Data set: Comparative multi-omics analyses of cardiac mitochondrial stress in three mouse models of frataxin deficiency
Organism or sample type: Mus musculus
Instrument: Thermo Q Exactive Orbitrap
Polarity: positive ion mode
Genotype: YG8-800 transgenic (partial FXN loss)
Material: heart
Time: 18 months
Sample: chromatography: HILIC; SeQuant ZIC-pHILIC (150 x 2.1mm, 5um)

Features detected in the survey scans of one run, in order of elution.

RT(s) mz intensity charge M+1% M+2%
318 72.081 3.6e4 - - -
318 405.199 3.5e4 - - -
318 587.149 2.6e4 - - -
319 105.042 2.9e5 1 8 -
319 290.085 1.0e5 - - -
321 229.154 7.2e4 - - -
321 372.076 7.2e4 1 25 -
321 312.110 6.5e4 - - -
321 134.117 5.5e4 - - -
321 103.086 4.8e4 - - -
321 126.102 2.5e4 - - -
322 112.087 1.4e5 - - -
322 180.101 5.3e4 - - -
322 326.206 4.5e4 - - -
322 330.202 3.2e4 - - -
322 266.151 2.4e4 - - -
323 271.115 1.1e5 1 14 -
323 294.100 6.3e4 - - -
323 137.070 3.7e4 - - -
323 177.088 3.6e4 - - -
323 223.107 2.5e4 - - -
324 139.050 1.0e5 - - -
324 160.061 3.7e4 - - -
324 192.138 3.3e4 - - -
324 136.054 2.6e4 - - -
326 293.096 3.2e4 - - -
327 115.086 8.5e4 - - -
327 119.035 3.0e4 - - -
328 224.164 1.7e5 1 16 -
328 176.139 1.4e5 - - -
328 266.195 5.0e4 - - -
330 137.059 2.0e5 1 7 -
330 158.043 3.2e4 - - -
330 231.123 2.5e4 - - -
334 113.071 1.6e5 - - -
334 130.122 1.4e5 1 10 -
334 166.086 4.9e4 - - -
336 276.180 3.8e5 1 13 -
336 196.097 8.1e4 - - -
336 114.060 4.0e4 - - -
338 275.110 1.4e5 1 11 -
338 270.154 1.2e5 1 11 -
338 253.128 7.2e4 - - -
338 143.118 3.3e4 - - -
339 126.066 4.5e4 - - -
340 203.139 1.5e5 1 10 -
340 175.144 1.2e5 - - -
340 114.061 1.1e5 - - -
340 109.076 2.7e4 - - -
342 114.055 3.9e4 - - -
342 114.079 2.8e4 - - -
343 249.106 3.7e5 1 8 -
343 177.074 1.4e5 - - -
343 228.122 6.8e4 - - -
343 233.149 6.6e4 - - -
343 158.030 5.5e4 - - -
343 221.025 2.8e4 - - -
344 115.063 3.3e5 1 5 -
344 152.022 2.8e5 1 5 7
344 86.071 4.0e4 - - -
346 274.164 3.6e4 - - -
346 196.004 3.2e4 - - -
346 254.174 2.6e4 - - -
347 196.064 8.9e4 - - -
347 170.117 8.4e4 1 13 -
347 188.128 7.4e4 - - -
347 166.072 3.9e4 - - -
347 159.099 3.5e4 - - -
348 210.109 4.2e4 - - -
348 186.091 3.0e4 - - -
350 146.111 4.3e4 - - -
350 117.066 2.9e4 - - -
350 184.133 2.4e4 - - -
351 102.128 2.3e5 1 6 -
351 88.076 1.6e5 - - -
351 168.946 4.4e4 - - -
351 222.005 3.4e4 - - -
351 188.091 3.3e4 - - -
352 270.169 2.7e5 1 13 -
352 170.096 6.7e4 - - -
354 210.133 8.9e4 - - -
354 87.044 5.2e4 - - -
354 120.102 3.8e4 - - -
355 206.027 5.8e4 - - -
356 172.169 4.8e4 - - -
358 240.120 4.8e4 - - -
358 167.081 2.6e4 - - -
359 150.091 8.8e4 - - -
359 311.145 3.7e4 - - -
360 253.093 2.7e4 - - -
362 158.117 3.3e5 1 9 -
362 138.055 2.4e5 1 8 -
362 275.074 2.3e5 1 11 -
362 84.081 7.7e4 - - -
362 291.048 6.9e4 - - -
362 290.098 6.0e4 - - -
362 196.108 4.8e4 - - -
362 311.022 3.7e4 - - -
362 215.139 3.4e4 - - -
362 218.147 3.2e4 - - -
362 216.170 2.5e4 - - -
363 319.054 4.7e4 - - -
363 148.097 3.8e4 - - -
363 374.017 2.7e4 - - -
363 146.154 2.7e4 - - -
364 289.040 1.5e5 1 12 -
364 189.123 1.4e5 1 9 -
364 325.016 6.5e4 - - -
364 327.066 2.6e4 - - -
364 207.081 2.4e4 - - -
366 116.107 3.2e5 - - -
366 250.051 6.8e4 - - -
366 200.996 3.1e4 - - -
367 105.042 3.4e5 - - -
367 235.080 4.9e4 - - -
367 263.136 4.4e4 - - -
367 242.151 3.7e4 - - -
367 197.027 3.7e4 - - -
368 70.065 1.4e5 - - -
368 72.080 1.3e5 - - -
368 229.180 9.6e4 - - -
368 229.116 6.4e4 - - -
368 219.071 5.4e4 - - -
368 137.071 3.9e4 - - -
368 207.077 3.8e4 - - -
368 469.301 3.8e4 - - -
368 125.083 3.5e4 - - -
368 259.095 3.0e4 - - -
368 229.214 2.5e4 - - -
368 259.189 2.5e4 - - -
369 175.045 7.7e4 - - -
369 216.071 6.0e4 - - -
369 237.051 4.2e4 - - -
369 241.053 4.0e4 - - -
369 189.073 3.4e4 - - -
369 294.099 3.4e4 - - -
369 327.007 3.1e4 - - -
369 70.063 2.5e4 - - -
371 402.211 2.4e5 1 22 -
371 142.086 1.5e5 - - -
371 121.039 8.0e4 - - -
371 233.113 6.6e4 - - -
371 134.060 5.4e4 - - -
371 155.118 4.4e4 - - -
371 684.202 3.6e4 - - -
371 316.186 3.0e4 - - -
372 267.110 1.3e5 - - -
372 292.035 4.5e4 - - -
372 122.060 2.7e4 - - -
372 126.074 2.4e4 - - -
373 139.050 2.0e5 - - -
373 318.190 1.6e5 1 16 -
373 139.098 1.0e5 - - -
373 269.159 4.3e4 - - -
373 193.001 3.7e4 - - -
373 257.980 3.6e4 - - -
373 211.152 2.8e4 - - -
373 445.164 2.8e4 - - -
373 225.090 2.5e4 - - -
374 88.112 2.6e4 - - -
376 229.129 7.2e4 - - -
376 114.055 4.6e4 - - -
376 229.183 4.5e4 - - -
376 210.112 2.5e4 - - -
377 166.122 2.3e5 1 10 -
377 120.102 1.3e5 - - -
377 286.175 2.9e4 - - -
377 127.050 2.5e4 - - -
378 175.001 3.2e5 - - -
380 606.329 2.7e4 - - -
381 105.042 3.1e5 - - -
381 276.180 1.5e5 1 17 -
381 178.072 3.5e4 - - -
381 246.134 2.8e4 - - -
381 176.091 2.4e4 - - -
382 244.089 7.8e4 - - -
382 192.105 4.3e4 - - -
382 160.024 3.6e4 - - -
382 222.148 3.3e4 - - -
382 241.060 3.1e4 - - -
382 186.054 2.9e4 - - -
382 279.068 2.8e4 - - -
382 222.036 2.6e4 - - -
384 181.009 2.5e5 1 5 4
384 295.066 2.4e5 1 13 -
384 203.062 2.0e5 - - -
384 210.149 1.9e5 - - -
384 219.133 1.0e5 - - -
384 225.083 9.4e4 - - -
384 208.133 4.2e4 - - -
384 100.039 4.1e4 - - -
384 196.983 3.7e4 - - -
385 604.325 3.1e5 1 33 -
385 160.031 1.3e5 - - -
385 102.066 1.2e5 - - -
385 202.991 8.4e4 - - -
385 138.043 7.2e4 - - -
385 165.113 6.4e4 - - -
385 231.084 6.4e4 - - -
385 209.102 3.4e4 - - -
385 205.060 3.3e4 - - -
386 184.056 1.6e5 1 10 -
386 195.099 1.2e5 - - -
386 200.034 5.1e4 - - -
386 121.072 3.1e4 - - -
388 164.107 6.8e4 - - -
389 180.101 3.9e4 - - -
390 178.086 7.4e4 - - -
390 626.308 5.0e4 - - -
392 225.033 5.9e4 - - -
392 131.118 3.0e4 - - -
393 260.160 4.2e4 - - -
394 112.050 2.0e5 - - -
394 228.098 6.3e4 - - -
396 189.123 8.5e4 - - -
396 277.103 5.5e4 - - -
396 250.079 5.4e4 - - -
396 299.084 4.0e4 - - -
398 202.155 2.1e5 1 9 -
398 186.123 1.3e5 1 18 -
398 247.003 9.5e4 1 14 14
398 179.125 8.4e4 - - -
398 168.946 5.1e4 - - -
398 165.102 4.7e4 - - -
398 186.995 3.2e4 - - -
398 200.128 2.6e4 - - -
400 101.107 3.7e4 - - -
400 222.005 3.4e4 - - -
401 169.060 1.8e5 1 9 -
401 244.111 4.1e4 - - -
401 319.054 3.8e4 - - -
401 166.077 2.5e4 - - -
402 102.091 1.3e5 - - -
402 174.149 3.4e4 - - -
402 140.070 2.7e4 - - -
402 274.139 2.6e4 - - -
404 258.169 3.3e5 1 18 -
404 219.170 7.4e4 - - -
404 328.222 4.8e4 - - -
404 149.107 3.3e4 - - -
405 213.123 4.4e4 - - -
405 295.027 4.0e4 - - -
406 196.063 6.9e4 - - -
406 292.052 5.7e4 - - -
406 103.054 5.7e4 - - -
406 146.980 4.7e4 - - -
406 226.024 3.9e4 - - -
406 270.058 3.3e4 - - -
406 140.068 3.2e4 - - -
406 207.170 2.8e4 - - -
407 118.065 1.3e5 - - -
407 352.061 5.3e4 - - -
407 190.086 4.9e4 - - -
407 311.084 4.9e4 - - -
407 397.110 3.9e4 - - -
407 250.042 3.7e4 - - -
407 255.090 3.6e4 - - -
407 268.008 3.2e4 - - -
407 246.144 3.2e4 - - -
407 167.083 3.0e4 - - -
407 146.165 2.9e4 - - -
407 131.049 2.5e4 - - -
409 98.057 1.7e5 - - -
409 144.081 1.4e5 - - -
409 289.103 6.2e4 - - -
409 207.112 5.7e4 - - -
409 602.309 5.4e4 - - -
409 336.042 4.2e4 - - -
409 174.112 2.5e4 - - -
410 193.154 1.1e5 - - -
410 148.982 1.1e5 - - -
410 134.129 8.9e4 - - -
410 139.084 4.4e4 - - -
410 236.072 3.3e4 - - -
410 172.112 2.7e4 - - -
410 77.073 2.4e4 - - -
411 148.097 2.0e5 - - -
411 152.141 7.2e4 - - -
411 241.049 3.5e4 - - -
411 207.081 2.9e4 - - -
411 190.008 2.5e4 - - -
413 85.028 2.0e5 - - -
413 304.222 1.0e5 1 25 -
413 194.084 5.8e4 - - -
413 188.127 5.3e4 - - -
413 184.133 4.7e4 - - -
413 134.117 4.6e4 - - -
413 72.081 4.6e4 - - -
413 610.182 3.4e4 - - -
413 83.063 3.2e4 - - -
413 400.243 2.9e4 - - -
413 290.207 2.8e4 - - -
413 192.102 2.6e4 - - -
413 191.164 2.5e4 - - -
413 230.094 2.4e4 - - -
414 329.005 5.6e4 - - -
414 156.138 3.6e4 - - -
415 279.190 1.7e5 - - -
415 166.051 1.2e5 - - -
415 640.286 1.0e5 - - -
415 662.266 4.1e4 - - -
416 204.144 2.1e5 - - -
416 316.079 6.0e4 - - -
416 115.086 5.0e4 - - -
416 181.014 4.6e4 - - -
419 318.077 8.5e4 - - -
419 186.185 5.9e4 - - -
420 184.063 1.3e5 - - -
420 204.832 1.2e5 - - -
420 277.100 9.7e4 - - -
420 162.112 7.7e4 - - -
421 176.066 2.1e5 - - -
421 100.111 1.8e5 - - -
421 429.220 1.1e5 - - -
423 167.031 2.6e5 - - -
423 242.078 2.3e5 - - -
423 255.118 1.2e5 - - -
423 632.334 7.7e4 - - -
423 216.058 7.0e4 - - -
423 641.290 6.9e4 - - -
423 155.118 3.5e4 - - -
423 444.269 3.0e4 - - -
424 179.005 3.5e5 - - -
424 173.128 2.1e5 - - -
424 210.043 2.1e5 - - -
424 102.091 1.9e5 - - -
424 106.086 1.1e5 - - -
424 133.133 4.1e4 - - -
425 126.055 1.7e5 - - -
425 146.053 7.9e4 - - -
426 130.086 2.5e5 - - -
426 90.055 1.5e5 - - -
426 176.106 7.9e4 - - -
426 226.012 6.5e4 - - -
428 193.154 8.3e4 - - -
428 204.030 7.9e4 - - -
428 83.061 6.2e4 - - -
428 576.293 5.2e4 - - -
429 118.081 3.2e5 - - -
429 118.080 1.4e5 - - -
429 144.927 1.0e5 - - -
429 97.076 5.5e4 - - -
429 88.112 4.9e4 - - -
430 204.159 5.7e4 - - -
430 120.055 4.4e4 - - -
430 102.066 3.1e4 - - -
431 136.062 3.5e5 - - -
431 156.042 3.1e5 - - -
431 197.136 2.7e5 - - -
431 152.056 1.3e5 - - -
431 346.233 8.1e4 - - -
431 128.107 7.6e4 - - -
431 164.143 5.9e4 - - -
431 268.103 5.7e4 - - -
431 536.164 4.8e4 - - -
431 290.085 4.6e4 - - -
431 275.232 4.4e4 - - -
431 685.201 2.9e4 - - -
431 158.040 2.7e4 - - -
431 132.065 2.6e4 - - -
433 235.165 2.3e5 - - -
433 376.046 6.6e4 - - -
433 177.136 5.5e4 - - -
433 364.245 4.3e4 - - -
433 172.169 3.6e4 - - -
433 288.191 3.5e4 - - -
433 446.194 3.3e4 - - -
433 398.028 3.2e4 - - -
433 316.067 3.0e4 - - -
433 101.059 2.6e4 - - -
433 455.063 2.4e4 - - -
434 464.205 6.6e4 - - -
434 80.049 5.5e4 - - -
434 213.159 4.5e4 - - -
434 759.220 4.0e4 - - -
434 181.014 3.9e4 - - -
434 393.297 2.7e4 - - -
434 486.187 2.7e4 - - -
434 115.050 2.5e4 - - -
435 313.051 2.7e5 1 9 -
435 408.148 1.7e5 1 13 -
435 243.133 7.0e4 - - -
435 159.027 6.1e4 - - -
435 196.004 5.4e4 - - -
435 326.159 4.3e4 - - -
437 537.167 1.2e5 1 26 -
437 159.157 8.1e4 - - -
437 349.028 4.2e4 - - -
437 581.131 3.6e4 - - -
437 202.991 3.6e4 - - -
437 150.091 3.6e4 - - -
437 112.075 3.2e4 - - -
437 196.097 2.9e4 - - -
437 329.025 2.8e4 - - -
437 397.033 2.7e4 - - -
437 395.054 2.6e4 - - -
438 218.138 3.6e5 1 12 -
438 90.091 2.0e5 - - -
438 138.043 8.6e4 - - -
438 502.157 6.4e4 - - -
